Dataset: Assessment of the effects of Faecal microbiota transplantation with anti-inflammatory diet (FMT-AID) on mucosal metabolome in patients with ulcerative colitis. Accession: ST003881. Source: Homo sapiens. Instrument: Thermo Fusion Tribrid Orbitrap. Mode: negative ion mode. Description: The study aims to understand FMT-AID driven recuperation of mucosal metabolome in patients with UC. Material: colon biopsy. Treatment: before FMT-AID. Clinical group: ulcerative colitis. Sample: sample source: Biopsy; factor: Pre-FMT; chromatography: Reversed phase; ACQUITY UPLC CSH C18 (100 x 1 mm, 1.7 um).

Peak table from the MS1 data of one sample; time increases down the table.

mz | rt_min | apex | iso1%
170.833 | 2.03 | 1.2e4 | -
199.941 | 2.03 | 1.0e4 | -
325.862 | 2.03 | 1.0e4 | -
174.964 | 2.03 | 9.4e3 | -
78.919 | 2.03 | 7.6e3 | -
152.002 | 2.03 | 6.8e3 | -
177.020 | 2.03 | 6.5e3 | -
164.957 | 2.06 | 4.5e4 | -
128.019 | 2.06 | 1.6e4 | -
172.962 | 2.06 | 1.6e4 | -
280.989 | 2.06 | 1.6e4 | -
274.972 | 2.06 | 1.5e4 | -
213.002 | 2.06 | 1.5e4 | -
266.028 | 2.06 | 1.4e4 | -
126.905 | 2.06 | 1.3e4 | -
286.014 | 2.06 | 1.0e4 | -
208.934 | 2.06 | 9.3e3 | -
308.054 | 2.06 | 9.3e3 | -
217.119 | 2.06 | 8.2e3 | -
204.942 | 2.09 | 3.6e4 | -
98.949 | 2.09 | 2.1e4 | -
158.941 | 2.09 | 2.0e4 | -
267.025 | 2.09 | 1.9e4 | -
271.057 | 2.09 | 1.7e4 | -
221.078 | 2.09 | 1.4e4 | -
151.022 | 2.09 | 1.3e4 | -
158.014 | 2.09 | 9.1e3 | -
291.865 | 2.09 | 8.6e3 | -
371.901 | 2.09 | 8.0e3 | -
383.115 | 2.12 | 2.8e4 | -
203.946 | 2.12 | 2.1e4 | -
196.985 | 2.12 | 1.6e4 | -
269.024 | 2.12 | 1.3e4 | -
151.005 | 2.12 | 1.2e4 | -
162.934 | 2.12 | 1.1e4 | -
252.916 | 2.12 | 7.4e3 | -
161.894 | 2.12 | 7.1e3 | -
214.929 | 2.12 | 6.7e3 | -
237.995 | 2.15 | 3.3e4 | -
261.942 | 2.15 | 2.1e4 | -
206.989 | 2.15 | 1.5e4 | -
114.990 | 2.15 | 1.2e4 | -
425.005 | 2.15 | 8.7e3 | -
165.040 | 2.15 | 8.1e3 | -
73.029 | 2.18 | 6.2e4 | -
185.007 | 2.18 | 4.3e4 | -
161.009 | 2.18 | 2.3e4 | -
200.972 | 2.18 | 2.1e4 | -
199.981 | 2.18 | 1.6e4 | -
305.932 | 2.18 | 1.5e4 | -
234.953 | 2.18 | 1.2e4 | -
201.997 | 2.18 | 1.0e4 | -
255.012 | 2.18 | 8.5e3 | -
115.006 | 2.18 | 8.3e3 | -
155.010 | 2.18 | 7.1e3 | -
112.999 | 2.21 | 2.0e4 | -
151.006 | 2.21 | 1.7e4 | -
212.981 | 2.21 | 1.4e4 | -
277.937 | 2.21 | 1.1e4 | -
269.053 | 2.21 | 9.8e3 | -
315.081 | 2.21 | 7.9e3 | -
126.056 | 2.21 | 5.7e3 | -
71.014 | 2.24 | 9.5e4 | -
188.056 | 2.24 | 9.1e4 | -
244.962 | 2.24 | 4.0e4 | -
361.089 | 2.24 | 3.5e4 | -
250.952 | 2.24 | 3.2e4 | -
250.979 | 2.24 | 2.2e4 | -
267.037 | 2.24 | 2.1e4 | -
108.020 | 2.24 | 2.1e4 | -
343.995 | 2.24 | 1.9e4 | -
375.026 | 2.24 | 1.9e4 | -
231.015 | 2.24 | 1.8e4 | -
312.949 | 2.24 | 1.7e4 | -
151.047 | 2.24 | 1.6e4 | -
296.957 | 2.24 | 9.7e3 | -
252.997 | 2.24 | 9.7e3 | -
100.946 | 2.24 | 8.4e3 | -
159.030 | 2.24 | 6.8e3 | -
291.884 | 2.24 | 6.6e3 | -
118.051 | 2.24 | 6.1e3 | -
152.023 | 2.27 | 5.6e4 | -
123.009 | 2.27 | 5.3e4 | -
91.013 | 2.27 | 3.8e4 | -
204.034 | 2.27 | 3.8e4 | -
280.069 | 2.27 | 3.0e4 | -
289.019 | 2.27 | 2.8e4 | -
303.060 | 2.27 | 2.6e4 | -
249.003 | 2.27 | 2.5e4 | -
236.004 | 2.27 | 2.5e4 | -
287.001 | 2.27 | 2.5e4 | -
302.051 | 2.27 | 1.8e4 | -
208.985 | 2.27 | 1.1e4 | -
270.985 | 2.27 | 1.1e4 | -
360.099 | 2.27 | 1.0e4 | -
150.018 | 2.27 | 8.9e3 | -
115.017 | 2.27 | 6.6e3 | -
245.114 | 2.27 | 6.5e3 | -
395.096 | 2.29 | 4.7e4 | 23
280.984 | 2.29 | 3.6e4 | -
